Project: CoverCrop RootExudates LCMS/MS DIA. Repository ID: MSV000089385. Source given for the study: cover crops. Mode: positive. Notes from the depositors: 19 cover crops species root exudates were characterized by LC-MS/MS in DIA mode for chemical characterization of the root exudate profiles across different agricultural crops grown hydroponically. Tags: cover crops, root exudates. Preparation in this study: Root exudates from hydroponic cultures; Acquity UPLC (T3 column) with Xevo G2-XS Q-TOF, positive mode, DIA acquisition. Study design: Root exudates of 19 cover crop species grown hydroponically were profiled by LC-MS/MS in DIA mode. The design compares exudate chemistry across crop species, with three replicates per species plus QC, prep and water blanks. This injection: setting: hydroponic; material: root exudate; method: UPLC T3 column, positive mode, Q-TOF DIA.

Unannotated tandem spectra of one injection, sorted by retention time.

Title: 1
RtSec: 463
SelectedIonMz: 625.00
moz: [329.1368, 399.1993, 301.2166, 105.0339, 381.1737, 330.1397, 351.1568, 493.3422, 400.2024, 211.1116, 425.1379, 141.0701, 299.1996, 77.0389, 128.0624, 302.2201, 169.1014, 154.0770, 153.0696, 152.0624, 419.1195, 155.0767, 567.3151, 382.1768, 494.3459, 115.0544, 553.3329, 197.0961]
relInt: [999, 542, 314, 242, 235, 195, 154, 145, 94, 83, 80, 70, 69, 65, 62, 62, 58, 56, 55, 52, 52, 50, 49, 48, 48, 47, 42, 40]

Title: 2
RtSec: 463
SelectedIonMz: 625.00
moz: [329.1371, 399.1995, 105.0339, 330.1400, 301.2164, 493.3427, 381.1736, 400.2030, 141.0701, 398.2417, 77.0390, 553.3339, 351.1566, 128.0626, 154.0775, 169.1014, 494.3451, 153.0693, 299.2004, 211.1118, 152.0623, 425.1378, 115.0544, 197.0964, 173.0586, 302.2201, 215.1073, 329.3202]
relInt: [999, 415, 284, 225, 201, 197, 145, 80, 79, 78, 78, 75, 68, 65, 65, 65, 63, 60, 59, 59, 53, 51, 48, 44, 43, 42, 41, 41]

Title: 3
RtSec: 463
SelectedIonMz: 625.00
moz: [329.1369, 399.1995, 105.0340, 330.1398, 493.3422, 398.2418, 301.2164, 553.3336, 381.1733, 141.0702, 77.0391, 169.1013, 154.0777, 494.3459, 128.0622, 400.2027, 153.0695, 376.2598, 152.0622, 299.2005, 115.0546, 211.1118, 173.0576, 323.1477, 329.3198, 215.1074, 197.0960, 143.0855]
relInt: [999, 367, 304, 236, 218, 163, 128, 115, 98, 87, 85, 75, 75, 68, 68, 67, 67, 58, 53, 52, 51, 50, 48, 47, 44, 44, 42, 40]

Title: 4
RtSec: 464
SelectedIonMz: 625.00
moz: [329.1368, 399.1994, 105.0338, 398.2416, 330.1395, 493.3426, 553.3342, 376.2592, 141.0702, 400.2029, 301.2163, 77.0387, 169.1012, 154.0775, 153.0700, 323.1474, 128.0621, 494.3452, 211.1117, 299.2000, 381.1735, 115.0546, 152.0621, 173.0579, 399.2478, 197.0961, 215.1069, 143.0854]
relInt: [999, 451, 294, 256, 218, 184, 127, 90, 84, 82, 76, 76, 74, 73, 70, 67, 67, 59, 56, 54, 54, 51, 50, 50, 45, 43, 43, 42]

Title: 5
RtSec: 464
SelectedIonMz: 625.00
moz: [329.1367, 399.1996, 398.2416, 105.0339, 330.1397, 493.3425, 400.2028, 376.2595, 553.3339, 323.1473, 141.0701, 169.1014, 154.0773, 128.0624, 77.0391, 211.1114, 153.0697, 299.2001, 152.0623, 494.3456, 115.0543, 399.2483, 343.1366, 301.2162, 173.0580, 215.1069, 197.0959, 91.0545]
relInt: [999, 846, 352, 282, 197, 159, 156, 126, 114, 90, 87, 77, 77, 73, 69, 68, 68, 58, 56, 51, 51, 51, 49, 47, 47, 46, 46, 45]

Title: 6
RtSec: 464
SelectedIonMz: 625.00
moz: [399.1994, 329.1365, 398.2417, 400.2029, 105.0339, 330.1396, 376.2598, 493.3416, 323.1469, 211.1113, 141.0701, 343.1363, 299.2003, 553.3331, 169.1009, 128.0626, 154.0774, 153.0694, 77.0389, 399.4015, 297.1326, 139.0028, 152.0622, 215.1070, 165.0697, 115.0547, 129.0696, 401.2051]
relInt: [999, 576, 229, 197, 153, 99, 81, 66, 58, 57, 55, 55, 49, 49, 44, 43, 43, 40, 38, 37, 36, 35, 34, 33, 32, 31, 30, 30]

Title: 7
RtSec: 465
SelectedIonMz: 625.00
moz: [399.1997, 329.1367, 400.2026, 398.2416, 105.0338, 335.1622, 343.1367, 209.0964, 330.1401, 215.1069, 211.1113, 165.0702, 227.1072, 200.0829, 299.2010, 376.2602, 399.4014, 297.1336, 139.0027, 401.2055, 141.0706, 323.1470, 295.1700, 128.0627, 493.3432, 153.0699, 283.1158, 169.1015]
relInt: [999, 278, 210, 118, 77, 62, 59, 51, 49, 48, 47, 45, 44, 44, 43, 41, 41, 40, 39, 35, 34, 33, 33, 32, 32, 29, 28, 27]

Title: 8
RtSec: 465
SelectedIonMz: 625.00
moz: [399.1995, 335.1621, 400.2026, 200.0835, 215.1070, 329.1367, 185.0608, 209.0966, 227.1071, 165.0704, 336.1654, 268.2642, 343.1367, 398.2418, 295.1696, 166.0771, 399.4012, 299.2004, 128.0622, 211.1114, 139.0029, 401.2045, 105.0338, 297.1326, 493.3423, 327.1418, 210.1021, 583.2382]
relInt: [999, 263, 216, 178, 144, 125, 98, 92, 76, 74, 59, 57, 55, 54, 51, 44, 42, 42, 41, 40, 35, 35, 35, 33, 31, 30, 29, 27]

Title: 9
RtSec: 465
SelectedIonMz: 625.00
moz: [399.1996, 335.1624, 200.0838, 215.1072, 185.0604, 336.1659, 400.2027, 209.0968, 165.0705, 268.2643, 227.1074, 128.0624, 295.1698, 201.0870, 216.1108, 166.0767, 493.3427, 329.1375, 210.1024, 343.1371, 583.2378, 299.2007, 611.3406, 327.1423, 211.1113, 129.0694, 199.0762, 186.0635]
relInt: [999, 892, 593, 434, 327, 205, 194, 148, 119, 115, 112, 94, 85, 84, 68, 67, 64, 53, 46, 45, 45, 44, 44, 42, 42, 41, 40, 40]

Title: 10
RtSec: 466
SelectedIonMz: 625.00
moz: [200.0837, 335.1617, 215.1073, 399.1993, 185.0602, 336.1669, 201.0872, 128.0623, 209.0968, 216.1105, 400.2032, 165.0703, 268.2641, 227.1073, 493.3430, 186.0633, 295.1698, 199.0760, 166.0771, 157.0649, 129.0690, 583.2383, 127.0544, 327.1416, 197.0963, 302.3055, 200.2270, 611.3394]
relInt: [999, 865, 699, 560, 550, 154, 151, 135, 128, 114, 106, 97, 97, 93, 77, 70, 69, 65, 60, 54, 54, 49, 46, 43, 42, 42, 39, 39]

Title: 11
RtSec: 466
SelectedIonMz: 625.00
moz: [335.1618, 200.0836, 215.1074, 185.0601, 336.1650, 399.1988, 128.0622, 216.1103, 201.0860, 186.0635, 199.0758, 209.0966, 302.3059, 129.0692, 165.0700, 157.0649, 268.2637, 227.1071, 127.0544, 493.3420, 400.2026, 583.2378, 197.0962, 295.1701, 327.1421, 166.0771, 153.0694, 184.0522]
relInt: [999, 599, 500, 430, 180, 179, 104, 89, 62, 57, 54, 52, 43, 42, 42, 40, 39, 37, 34, 34, 33, 31, 30, 30, 29, 25, 24, 23]

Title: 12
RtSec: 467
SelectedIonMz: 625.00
moz: [335.1617, 200.0835, 215.1076, 185.0602, 336.1652, 128.0624, 399.1992, 201.0876, 216.1105, 186.0635, 199.0757, 302.3059, 129.0693, 157.0651, 127.0546, 597.3604, 197.0965, 337.1658, 327.1417, 165.0703, 209.0967, 583.2379]
relInt: [999, 663, 405, 357, 203, 89, 86, 82, 74, 48, 44, 37, 34, 34, 29, 27, 25, 25, 22, 22, 22, 21]

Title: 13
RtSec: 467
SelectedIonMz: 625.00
moz: [335.1619, 200.0837, 215.1072, 185.0600, 336.1656, 128.0622, 201.0872, 216.1103, 399.1986, 597.3614, 186.0635, 199.0757, 129.0688, 157.0650, 302.3056, 127.0542, 327.1423, 337.1698, 197.0961]
relInt: [999, 677, 350, 296, 198, 73, 70, 62, 60, 57, 39, 38, 29, 29, 28, 24, 22, 21, 21]

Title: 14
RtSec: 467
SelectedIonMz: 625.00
moz: [335.1623, 200.0835, 215.1070, 185.0600, 336.1656, 597.3605, 201.0869, 399.1988, 128.0622, 216.1101, 299.2004, 199.0756, 186.0635, 598.3640, 327.1416, 129.0690, 211.1115, 337.1701, 157.0649]
relInt: [999, 414, 304, 224, 179, 85, 60, 59, 57, 48, 30, 28, 27, 27, 25, 24, 23, 23, 20]

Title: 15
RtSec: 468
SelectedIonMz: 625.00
moz: [335.1619, 200.0836, 215.1070, 185.0601, 597.3604, 336.1652, 399.1990, 329.1368, 299.2010, 128.0622, 201.0871, 327.1421, 351.1564, 211.1118, 598.3644, 216.1103, 576.4345, 129.0694, 199.0758, 186.0633, 127.0543, 153.0693, 337.1711, 335.3476, 197.0963, 155.0851, 400.2024, 157.0653]
relInt: [999, 619, 480, 310, 238, 207, 179, 125, 109, 98, 91, 90, 89, 84, 74, 74, 70, 50, 38, 37, 37, 36, 36, 34, 34, 33, 33, 31]

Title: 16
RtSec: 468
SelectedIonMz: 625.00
moz: [335.1613, 200.0834, 399.1988, 329.1360, 215.1067, 351.1570, 597.3607, 327.1416, 299.2005, 185.0604, 211.1123, 336.1650, 576.4343, 128.0620, 598.3645, 258.2801, 400.2020, 155.0852, 201.0875, 129.0693, 330.1401, 153.0700, 105.0335, 352.1602, 115.0548, 216.1104, 152.0627, 300.2043]
relInt: [999, 560, 550, 529, 461, 413, 387, 293, 277, 277, 213, 198, 174, 140, 119, 110, 107, 107, 101, 100, 97, 93, 88, 84, 76, 68, 62, 61]

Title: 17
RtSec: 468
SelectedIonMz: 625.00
moz: [399.1989, 329.1365, 351.1565, 327.1418, 335.1596, 299.2005, 211.1118, 597.3603, 200.0832, 215.1060, 155.0854, 539.2098, 576.4344, 400.2025, 330.1402, 105.0341, 258.2798, 352.1606, 299.1288, 185.0611, 128.0621, 153.0690, 129.0696, 115.0545, 407.1837, 152.0621, 335.1228, 598.3635]
relInt: [999, 953, 786, 509, 480, 357, 285, 273, 258, 242, 200, 195, 194, 180, 175, 172, 162, 152, 152, 140, 138, 134, 129, 109, 109, 101, 96, 82]

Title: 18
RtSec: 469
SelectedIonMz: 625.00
moz: [399.1991, 329.1367, 351.1569, 327.1421, 539.2103, 211.1116, 299.2005, 299.1293, 155.0848, 400.2025, 105.0338, 330.1400, 352.1602, 407.1823, 129.0698, 128.0623, 153.0695, 335.1633, 576.4332, 289.1150, 115.0545, 258.2800, 597.3599, 281.1009, 215.1065, 367.1369, 152.0623, 279.0936]
relInt: [999, 895, 767, 493, 368, 273, 271, 198, 197, 189, 169, 157, 147, 142, 129, 123, 123, 121, 115, 111, 111, 104, 103, 97, 96, 90, 88, 86]

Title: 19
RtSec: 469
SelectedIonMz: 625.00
moz: [399.1986, 329.1368, 351.1568, 539.2098, 327.1415, 211.1118, 299.1992, 289.1145, 299.1287, 155.0847, 400.2024, 407.1832, 105.0340, 330.1399, 295.1329, 281.1006, 352.1600, 268.2641, 540.2125, 367.1364, 128.0622, 153.0700, 129.0698, 201.0466, 279.0942, 207.0665, 453.1734, 115.0547]
relInt: [999, 793, 666, 547, 427, 283, 265, 236, 220, 195, 185, 173, 157, 146, 145, 145, 135, 134, 134, 134, 126, 125, 117, 106, 105, 102, 99, 98]

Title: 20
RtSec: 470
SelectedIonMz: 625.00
moz: [399.1989, 539.2104, 329.1368, 351.1567, 289.1147, 327.1418, 299.2007, 211.1117, 295.1318, 299.1286, 268.2641, 407.1823, 155.0838, 281.1007, 367.1368, 567.2750, 400.2017, 279.0942, 540.2128, 201.0466, 105.0334, 128.0620, 207.0657, 330.1407, 153.0697, 129.0698, 453.1742, 352.1599]
relInt: [999, 696, 683, 618, 476, 384, 351, 344, 269, 244, 195, 188, 188, 186, 180, 176, 175, 165, 160, 151, 150, 139, 139, 132, 128, 128, 125, 122]

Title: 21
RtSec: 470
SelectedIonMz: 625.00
moz: [399.1993, 289.1147, 539.2102, 299.2003, 329.1374, 211.1116, 295.1323, 351.1568, 327.1428, 567.2758, 201.0470, 279.0930, 268.2642, 207.0653, 294.1865, 413.1230, 433.2190, 617.1277, 299.1273, 453.1155, 155.0838, 149.0237, 353.1729, 128.0621, 281.0998, 540.2146, 407.1830, 165.0703]
relInt: [999, 962, 797, 592, 572, 568, 567, 548, 333, 314, 298, 288, 282, 257, 253, 232, 231, 229, 226, 221, 210, 203, 200, 196, 187, 187, 182, 180]

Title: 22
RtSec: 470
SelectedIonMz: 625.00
moz: [289.1148, 211.1115, 299.2004, 295.1320, 399.1986, 294.1856, 539.2099, 567.2746, 279.0941, 201.0471, 453.1163, 207.0661, 351.1559, 433.2194, 617.1263, 329.1368, 353.1719, 413.1236, 367.2080, 597.2546, 149.0237, 84.9601, 327.1430, 346.2738, 273.1374, 297.1841, 128.0622, 313.1788]
relInt: [999, 691, 616, 590, 504, 460, 360, 336, 302, 277, 275, 273, 267, 257, 253, 241, 236, 220, 210, 204, 197, 180, 168, 165, 163, 162, 160, 158]

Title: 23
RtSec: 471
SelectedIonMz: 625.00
moz: [211.1116, 289.1149, 294.1851, 299.2002, 295.1321, 353.1720, 399.1996, 394.2730, 567.2754, 207.0658, 201.0469, 279.0948, 351.1560, 597.2545, 433.2209, 453.1154, 295.1838, 413.1236, 617.1272, 329.1381, 149.0235, 84.9600, 367.2090, 313.1772, 273.1375, 152.0616, 297.1855, 346.2736]
relInt: [999, 985, 828, 722, 596, 375, 336, 333, 320, 317, 300, 297, 290, 276, 261, 253, 251, 236, 236, 229, 222, 213, 202, 182, 179, 175, 175, 173]

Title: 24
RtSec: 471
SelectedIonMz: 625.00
moz: [211.1121, 294.1858, 289.1143, 299.2008, 353.1729, 394.2737, 295.1320, 351.1570, 329.1370, 279.0935, 399.1998, 597.2548, 201.0473, 207.0662, 567.2755, 597.3254, 295.1861, 84.9604, 153.0697, 133.0876, 376.2632, 115.0548, 212.1155, 395.2780, 165.0711, 609.1588, 149.0239, 128.0626]
relInt: [999, 750, 652, 575, 541, 508, 425, 380, 369, 266, 259, 250, 244, 224, 221, 182, 182, 177, 167, 165, 165, 161, 159, 159, 159, 158, 157, 155]

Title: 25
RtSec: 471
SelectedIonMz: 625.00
moz: [211.1119, 353.1723, 329.1365, 394.2732, 299.2006, 351.1565, 289.1149, 294.1854, 295.1324, 399.1991, 609.1583, 201.0473, 527.3254, 310.1805, 279.0946, 153.0701, 155.0854, 597.2542, 207.0658, 336.1578, 563.3749, 128.0625, 395.2763, 152.0620, 115.0550, 567.2736, 354.1761, 196.0893]
relInt: [999, 850, 776, 664, 556, 544, 539, 527, 362, 306, 306, 274, 260, 256, 246, 238, 237, 233, 224, 217, 209, 195, 186, 184, 179, 176, 172, 170]

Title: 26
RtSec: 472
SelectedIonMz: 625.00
moz: [329.1362, 353.1722, 211.1119, 310.1805, 394.2736, 351.1572, 299.2005, 609.1577, 289.1149, 399.1989, 527.3256, 155.0855, 264.1748, 294.1856, 336.1582, 153.0695, 295.1313, 311.1782, 297.1851, 128.0622, 227.0965, 315.1963, 563.3740, 330.1401, 279.0936, 597.2539, 115.0548, 337.1747]
relInt: [999, 899, 778, 642, 477, 449, 421, 345, 334, 321, 286, 275, 268, 267, 264, 229, 211, 208, 205, 201, 197, 187, 185, 184, 184, 181, 180, 175]

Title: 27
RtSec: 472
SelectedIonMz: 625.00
moz: [310.1804, 329.1363, 264.1747, 353.1720, 211.1122, 399.1990, 311.1816, 227.0953, 360.2687, 609.1578, 292.1702, 351.1566, 299.2003, 332.1623, 195.1049, 394.2739, 345.2451, 155.0857, 297.1849, 153.0694, 315.1956, 336.1577, 194.0970, 289.1157, 527.3258, 128.0619, 337.1744, 563.3764]
relInt: [999, 618, 436, 423, 364, 284, 268, 253, 225, 217, 204, 199, 197, 188, 187, 186, 164, 162, 160, 147, 146, 140, 140, 134, 130, 118, 118, 116]

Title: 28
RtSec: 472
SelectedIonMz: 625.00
moz: [310.1804, 360.2686, 264.1746, 345.2451, 329.1362, 227.0946, 311.1829, 292.1700, 399.1989, 332.1622, 195.1043, 353.1726, 211.1120, 194.0968, 361.2722, 609.1579, 265.1772, 236.1073, 196.1093, 297.1848, 346.2482, 299.2005, 263.1665, 315.1954, 155.0851, 224.1074, 563.3752, 351.1570]
relInt: [999, 487, 434, 350, 279, 244, 238, 215, 211, 209, 187, 153, 151, 140, 132, 112, 103, 99, 97, 96, 90, 84, 82, 73, 70, 68, 58, 58]

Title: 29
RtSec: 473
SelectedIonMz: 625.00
moz: [310.1806, 360.2685, 345.2451, 264.1746, 361.2720, 311.1834, 227.0945, 332.1622, 292.1698, 195.1041, 399.1985, 346.2483, 194.0965, 329.1360, 263.1663, 196.1106, 236.1072, 265.1776, 211.1118, 609.1580, 224.1075, 297.1851, 353.1718, 277.1820, 299.2003, 262.1591, 278.1893, 563.3755]
relInt: [999, 858, 594, 474, 244, 239, 236, 225, 225, 201, 199, 160, 150, 138, 122, 102, 101, 98, 90, 79, 70, 64, 61, 61, 57, 55, 52, 52]

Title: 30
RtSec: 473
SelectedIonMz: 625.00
moz: [360.2688, 310.1808, 345.2450, 264.1745, 361.2721, 227.0944, 311.1836, 332.1622, 292.1698, 195.1042, 346.2481, 399.1987, 263.1665, 194.0967, 196.1105, 236.1073, 265.1775, 409.1832, 609.1576, 277.1821, 278.1894, 262.1590, 224.1074, 211.1111, 329.1358, 208.1121, 563.3763, 293.1728]
relInt: [999, 897, 753, 455, 306, 230, 223, 219, 217, 201, 200, 181, 155, 154, 102, 98, 96, 87, 80, 76, 69, 67, 65, 63, 61, 53, 53, 47]
